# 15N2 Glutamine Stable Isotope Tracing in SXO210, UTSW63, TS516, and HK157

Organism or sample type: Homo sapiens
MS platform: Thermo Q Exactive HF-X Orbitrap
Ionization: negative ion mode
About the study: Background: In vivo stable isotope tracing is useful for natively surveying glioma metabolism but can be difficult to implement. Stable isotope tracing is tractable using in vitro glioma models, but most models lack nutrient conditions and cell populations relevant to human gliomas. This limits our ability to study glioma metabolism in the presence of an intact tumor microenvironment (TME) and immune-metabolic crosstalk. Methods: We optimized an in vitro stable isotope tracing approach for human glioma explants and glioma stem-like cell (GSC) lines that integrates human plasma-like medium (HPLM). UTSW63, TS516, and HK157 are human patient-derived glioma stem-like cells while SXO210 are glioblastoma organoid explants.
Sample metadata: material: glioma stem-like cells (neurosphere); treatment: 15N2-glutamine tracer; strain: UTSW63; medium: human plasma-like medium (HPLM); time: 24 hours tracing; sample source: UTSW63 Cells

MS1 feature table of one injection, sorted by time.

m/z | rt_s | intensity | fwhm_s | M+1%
138.019 | 91 | 3.9e5 | 10 | -
100.004 | 91 | 2.3e5 | 161 | -
113.024 | 91 | 1.2e5 | 30 | -
132.020 | 91 | 1.1e5 | 161 | -
237.124 | 91 | 7.1e4 | 35 | -
207.944 | 91 | 5.8e4 | 57 | -
212.004 | 91 | 5.8e4 | 48 | -
110.024 | 91 | 5.7e4 | 35 | -
170.019 | 91 | 4.9e4 | 6 | -
74.025 | 91 | 4.9e4 | 22 | -
141.020 | 91 | 4.3e4 | 9 | -
273.076 | 91 | 3.1e4 | 6 | -
193.026 | 92 | 1.2e5 | 46 | -
99.009 | 92 | 8.5e4 | 55 | -
122.024 | 92 | 8.1e4 | 20 | -
135.974 | 92 | 8.1e4 | 40 | -
225.007 | 92 | 7.3e4 | 35 | -
379.216 | 92 | 6.2e4 | 18 | -
530.325 | 92 | 4.8e4 | 23 | -
698.513 | 92 | 4.8e4 | 24 | -
126.031 | 92 | 4.7e4 | 13 | -
111.937 | 92 | 4.7e4 | 8 | -
160.949 | 92 | 4.1e4 | 10 | -
126.004 | 92 | 3.4e4 | 14 | -
124.973 | 93 | 2.3e5 | 22 | -
164.994 | 93 | 1.6e5 | 162 | -
127.003 | 93 | 9.2e4 | 8 | -
283.048 | 93 | 7.4e4 | 40 | -
150.002 | 93 | 6.4e4 | 10 | -
144.002 | 93 | 6.4e4 | 25 | -
105.017 | 93 | 4.7e4 | 31 | -
184.984 | 93 | 4.7e4 | 13 | -
109.988 | 93 | 3.8e4 | 14 | -
96.977 | 94 | 2.8e5 | 10 | -
212.077 | 94 | 2.4e5 | 13 | -
160.015 | 94 | 2.1e5 | 23 | -
221.082 | 94 | 1.9e5 | 9 | -
138.941 | 94 | 9.5e4 | 41 | -
727.547 | 94 | 5.0e4 | 15 | -
184.026 | 94 | 4.5e4 | 13 | -
152.010 | 94 | 3.1e4 | 15 | -
248.973 | 95 | 2.4e5 | 171 | -
270.207 | 95 | 7.9e4 | 16 | -
502.293 | 95 | 7.6e4 | 35 | -
212.040 | 95 | 3.4e4 | 8 | -
197.010 | 96 | 4.0e5 | 43 | -
213.018 | 96 | 3.5e5 | 24 | 10
94.997 | 96 | 2.2e5 | 24 | -
224.034 | 96 | 9.7e4 | 166 | -
181.050 | 96 | 6.4e4 | 8 | -
222.975 | 96 | 5.6e4 | 38 | -
163.971 | 96 | 5.3e4 | 34 | -
554.346 | 96 | 5.2e4 | 29 | -
124.991 | 96 | 5.0e4 | 22 | -
174.007 | 98 | 3.3e5 | 52 | -
348.038 | 98 | 1.3e5 | 61 | -
220.037 | 98 | 9.7e4 | 61 | -
109.025 | 98 | 8.6e4 | 36 | -
111.008 | 98 | 8.3e4 | 97 | -
160.512 | 98 | 7.5e4 | 15 | -
236.105 | 98 | 6.8e4 | 36 | -
168.985 | 98 | 6.7e4 | 10 | -
206.010 | 98 | 6.7e4 | 50 | -
155.037 | 98 | 5.0e4 | 21 | -
373.045 | 98 | 3.8e4 | 7 | -
134.036 | 98 | 3.7e4 | 7 | -
132.923 | 99 | 1.3e5 | 47 | -
127.003 | 99 | 1.0e5 | 20 | -
185.014 | 99 | 7.8e4 | 6 | -
194.937 | 99 | 6.1e4 | 20 | -
135.942 | 99 | 5.6e4 | 13 | -
91.040 | 99 | 5.6e4 | 41 | -
214.939 | 99 | 4.0e4 | 13 | -
156.955 | 99 | 3.6e4 | 9 | -
209.003 | 100 | 3.0e5 | 159 | 23
153.020 | 100 | 2.0e5 | 47 | -
85.999 | 100 | 1.8e5 | 36 | -
120.035 | 100 | 1.5e5 | 58 | -
131.035 | 100 | 6.0e4 | 36 | -
142.004 | 100 | 5.3e4 | 35 | -
243.015 | 100 | 4.4e4 | 13 | -
149.994 | 101 | 2.6e5 | 176 | -
133.004 | 101 | 1.8e5 | 164 | -
187.134 | 101 | 1.5e5 | 13 | -
479.297 | 101 | 7.9e4 | 32 | -
215.032 | 101 | 6.4e4 | 23 | -
115.920 | 101 | 5.4e4 | 15 | -
107.996 | 101 | 3.6e4 | 9 | -
136.943 | 102 | 3.1e5 | 41 | -
167.020 | 102 | 2.0e5 | 43 | -
156.001 | 102 | 1.7e5 | 43 | -
241.039 | 102 | 1.4e5 | 40 | -
141.937 | 102 | 7.0e4 | 21 | -
173.118 | 102 | 6.3e4 | 45 | -
166.016 | 102 | 6.0e4 | 21 | -
125.007 | 102 | 4.5e4 | 13 | -
150.947 | 102 | 3.7e4 | 10 | -
168.031 | 103 | 2.9e5 | 172 | -
96.970 | 103 | 2.0e5 | 39 | -
85.004 | 103 | 1.1e5 | 6 | -
